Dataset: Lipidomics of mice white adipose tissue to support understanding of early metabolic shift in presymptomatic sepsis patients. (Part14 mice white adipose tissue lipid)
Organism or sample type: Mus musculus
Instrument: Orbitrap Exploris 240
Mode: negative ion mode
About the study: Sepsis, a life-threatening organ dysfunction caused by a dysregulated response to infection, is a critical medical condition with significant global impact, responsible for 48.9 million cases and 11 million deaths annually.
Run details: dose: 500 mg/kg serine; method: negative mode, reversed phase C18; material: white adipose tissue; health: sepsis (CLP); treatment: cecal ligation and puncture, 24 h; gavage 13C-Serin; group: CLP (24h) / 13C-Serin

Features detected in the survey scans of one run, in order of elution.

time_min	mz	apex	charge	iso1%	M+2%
8.53	752.304	4.8e5	1	46	16
8.53	677.481	3.9e5	1	40	11
8.53	745.468	3.2e5	1	44	-
8.53	749.442	2.1e5	-	-	-
8.53	223.840	1.2e5	-	-	-
8.53	676.484	1.1e5	-	-	-
8.53	802.349	1.1e5	1	55	-
8.55	808.510	5.0e5	1	41	-
8.55	261.892	3.1e5	-	-	-
8.55	813.547	2.2e5	-	-	-
8.55	840.575	1.8e5	1	43	-
8.55	938.468	1.7e5	1	51	20
8.55	876.500	1.4e5	1	52	-
8.55	771.316	1.4e5	1	39	69
8.55	792.316	1.2e5	1	53	88
8.55	744.471	1.1e5	-	-	-
8.56	255.822	2.1e5	-	-	-
8.57	870.480	2.6e5	1	56	20
8.57	953.122	1.2e5	1	95	82
8.58	812.543	4.6e5	-	-	-
8.58	743.533	1.5e5	1	23	-
8.58	816.577	1.0e5	1	56	-
8.60	257.819	2.1e5	-	-	-
8.61	836.540	1.5e5	-	-	-
8.61	762.565	1.1e5	1	50	-
8.62	772.528	7.5e5	1	51	15
8.63	299.866	1.0e5	-	-	-
8.67	209.834	2.0e5	-	-	-
8.72	786.566	1.0e5	1	58	-
8.73	1107.980	1.1e5	1	67	57
8.76	812.582	5.7e5	1	54	14
8.78	748.528	1.5e5	1	50	14
8.81	303.939	1.9e5	-	-	-
8.87	219.892	1.6e5	-	-	-
8.88	207.837	5.9e5	-	-	-
8.88	221.889	1.6e5	-	-	-
8.88	305.936	1.2e5	-	-	-
8.89	205.840	5.8e5	-	-	-
8.89	709.551	2.2e5	1	42	12
8.92	816.575	5.7e5	1	52	15
